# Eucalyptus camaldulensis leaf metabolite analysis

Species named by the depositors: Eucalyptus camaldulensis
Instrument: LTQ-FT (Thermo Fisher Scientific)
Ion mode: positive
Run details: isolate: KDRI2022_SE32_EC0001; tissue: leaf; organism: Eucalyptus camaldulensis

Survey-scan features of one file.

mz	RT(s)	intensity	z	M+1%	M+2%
308.001	1048	3.7e4	1	13	-
271.188	1048	1.5e4	-	-	-
652.115	1050	3.2e4	1	31	-
657.070	1050	1.7e4	1	37	-
236.184	1052	1.2e4	-	-	-
380.032	1057	3.3e4	-	-	-
309.999	1061	2.4e4	-	-	-
315.105	1064	1.2e4	-	-	-
349.147	1066	5.3e4	-	-	-
349.139	1066	1.3e4	-	-	-
468.171	1071	1.2e4	-	-	-
473.127	1073	1.6e4	-	-	-
503.137	1073	1.2e4	-	-	-
235.181	1077	6.6e4	1	17	-
271.188	1077	1.6e4	-	-	-
379.039	1079	1.8e4	-	-	-
501.122	1081	3.1e4	1	22	-
553.262	1081	1.2e4	-	-	-
1124.683	1082	4.0e4	1	42	-
378.026	1082	2.4e4	-	-	-
373.183	1082	1.9e4	-	-	-
469.354	1082	1.4e4	1	32	-
355.100	1088	3.9e4	1	11	-
373.184	1088	1.8e4	-	-	-
350.145	1088	1.2e4	-	-	-
271.188	1089	1.6e4	-	-	-
353.121	1089	1.3e4	-	-	-
870.576	1089	1.3e4	1	24	-
423.172	1093	1.3e4	-	-	-
235.181	1095	5.6e4	-	-	-
802.112	1096	1.6e4	-	-	-
380.032	1101	4.3e4	1	19	-
373.183	1101	1.3e4	-	-	-
305.164	1105	1.1e4	-	-	-
610.304	1107	6.8e4	1	16	-
683.272	1107	6.7e4	1	31	7
677.255	1107	6.1e4	1	24	-
1042.384	1107	4.9e4	1	45	14
610.319	1107	4.5e4	1	25	-
297.148	1107	2.7e4	-	-	-
307.642	1107	2.0e4	-	-	-
297.152	1107	2.0e4	-	-	-
305.158	1107	1.8e4	-	-	-
612.251	1107	1.8e4	2	51	-
307.635	1107	1.8e4	-	-	-
316.121	1107	1.7e4	2	26	-
673.243	1107	1.7e4	-	-	-
958.490	1107	1.6e4	-	-	-
905.429	1107	1.5e4	1	57	-
464.187	1107	1.4e4	2	47	-
745.243	1107	1.2e4	-	-	-
828.303	1107	1.1e4	-	-	-
729.210	1107	1.1e4	-	-	-
553.310	1108	6.2e4	1	29	-
381.107	1108	4.7e4	-	-	-
1047.339	1108	4.0e4	1	45	-
760.350	1108	2.7e4	-	-	-
1098.259	1108	2.5e4	1	45	-
387.124	1108	1.9e4	-	-	-
1103.214	1108	1.6e4	1	54	-
637.266	1108	1.5e4	-	-	-
683.241	1108	1.1e4	-	-	-
342.212	1109	2.3e4	-	-	-
746.222	1111	1.2e4	-	-	-
560.092	1111	1.1e4	-	-	-
711.198	1111	1.1e4	-	-	-
377.042	1112	2.6e4	-	-	-
297.155	1112	2.1e4	-	-	-
532.155	1112	1.4e4	-	-	-
746.236	1113	5.8e4	1	32	-
751.192	1113	5.4e4	1	28	-
309.998	1116	3.4e4	-	-	-
453.045	1118	1.3e4	2	32	-
311.995	1120	1.3e4	-	-	-
767.074	1125	5.6e4	1	27	6
308.001	1125	4.3e4	-	-	-
802.069	1125	3.8e4	1	35	8
377.042	1125	2.6e4	-	-	-
473.559	1125	1.5e4	2	40	-
540.613	1125	1.2e4	-	-	-
309.998	1127	3.5e4	1	15	-
802.096	1127	3.1e4	1	41	14
453.046	1127	2.4e4	-	-	-
271.188	1127	2.0e4	-	-	-
807.052	1127	2.0e4	1	40	-
807.024	1127	1.9e4	1	30	-
379.039	1127	1.8e4	1	17	-
785.084	1127	1.8e4	1	35	-
371.168	1127	1.6e4	-	-	-
366.212	1127	1.4e4	-	-	-
235.181	1132	6.6e4	-	-	-
820.122	1138	2.1e4	1	35	-
825.077	1138	1.1e4	1	30	-
235.181	1140	6.2e4	-	-	-
635.088	1140	5.2e4	1	30	-
617.078	1140	5.0e4	1	23	-
398.561	1140	2.1e4	2	46	-
469.354	1140	1.2e4	-	-	-
235.177	1143	4.0e4	-	-	-
652.087	1143	1.9e4	1	33	-
652.104	1143	1.4e4	-	-	-
657.041	1143	1.4e4	1	39	-
811.921	1143	1.3e4	-	-	-
373.183	1152	1.7e4	-	-	-
469.354	1153	1.2e4	-	-	-
311.995	1153	1.2e4	-	-	-
377.042	1155	2.3e4	-	-	-
527.101	1157	1.9e4	1	18	-
465.195	1157	1.8e4	-	-	-
522.146	1157	1.4e4	-	-	-
413.106	1164	1.1e4	-	-	-
373.183	1167	1.7e4	-	-	-
821.407	1167	1.1e4	1	41	-
380.032	1169	4.2e4	-	-	-
379.039	1169	1.9e4	-	-	-
469.354	1175	1.3e4	-	-	-
371.168	1177	2.4e4	-	-	-
366.212	1177	1.4e4	-	-	-
347.131	1182	3.0e4	1	24	-
342.176	1182	2.5e4	-	-	-
236.184	1182	1.3e4	-	-	-
311.995	1182	1.1e4	-	-	-
377.178	1184	2.5e4	1	17	-
379.039	1184	1.6e4	-	-	-
372.223	1184	1.4e4	-	-	-
373.183	1194	4.5e4	1	15	-
368.228	1194	2.5e4	-	-	-
395.095	1194	2.5e4	-	-	-
373.104	1194	2.0e4	1	12	-
379.039	1196	1.6e4	-	-	-
303.141	1197	3.4e4	-	-	-
281.159	1197	1.8e4	-	-	-
385.074	1199	1.8e4	-	-	-
298.186	1199	1.2e4	-	-	-
380.032	1200	4.0e4	-	-	-
832.569	1200	1.9e4	2	64	-
380.118	1204	3.5e4	-	-	-
236.185	1204	1.1e4	-	-	-
385.074	1205	6.6e4	1	10	-
311.995	1205	1.2e4	-	-	-
380.119	1207	5.0e4	-	-	-
363.092	1207	3.1e4	-	-	-
811.403	1207	1.2e4	-	-	-
380.032	1209	3.6e4	1	20	-
326.144	1214	1.9e4	-	-	-
331.100	1216	2.1e4	-	-	-
326.145	1216	1.6e4	-	-	-
435.184	1218	1.1e4	-	-	-
810.400	1219	2.8e4	-	-	-
517.155	1219	1.7e4	1	30	-
311.995	1221	1.1e4	-	-	-
421.168	1225	1.7e4	1	20	-
416.213	1225	1.7e4	-	-	-
380.032	1228	4.0e4	-	-	-
413.106	1228	2.9e4	-	-	-
386.202	1228	2.7e4	-	-	-
391.158	1228	2.3e4	-	-	-
271.189	1228	1.4e4	-	-	-
311.995	1230	1.5e4	-	-	-
373.183	1233	2.9e4	-	-	-
351.202	1233	2.1e4	-	-	-
832.569	1235	1.9e4	2	104	-
309.998	1237	3.7e4	-	-	-
235.177	1239	4.6e4	-	-	-
376.029	1239	3.3e4	-	-	-
323.110	1239	1.6e4	-	-	-
309.991	1239	1.1e4	-	-	-
308.002	1240	3.6e4	-	-	-
318.155	1240	1.6e4	-	-	-
271.189	1242	1.5e4	-	-	-
970.117	1244	1.5e4	-	-	-
652.104	1244	1.5e4	-	-	-
308.001	1246	4.8e4	-	-	-
398.561	1246	2.5e4	2	40	-
803.115	1246	2.0e4	-	-	-
767.074	1246	2.0e4	-	-	-
271.188	1246	2.0e4	-	-	-
652.087	1246	1.9e4	-	-	-
635.061	1246	1.8e4	1	36	-
657.041	1246	1.2e4	1	32	-
540.613	1246	1.2e4	-	-	-
731.180	1248	1.4e4	-	-	-
726.225	1248	1.2e4	-	-	-
441.224	1252	1.7e4	-	-	-
839.132	1252	1.5e4	-	-	-
839.162	1252	1.3e4	-	-	-
553.276	1252	1.2e4	-	-	-
246.124	1254	3.1e4	-	-	-
609.229	1254	2.7e4	-	-	-
711.261	1254	2.6e4	-	-	-
377.042	1254	2.4e4	-	-	-
206.101	1255	2.8e4	-	-	-
989.110	1255	2.0e4	1	43	-
989.150	1255	1.9e4	1	39	-
409.176	1255	1.9e4	-	-	-
443.153	1255	1.3e4	-	-	-
206.098	1255	1.2e4	-	-	-
555.291	1257	3.2e4	-	-	-
1007.185	1257	2.3e4	1	58	-
595.250	1257	2.0e4	-	-	-
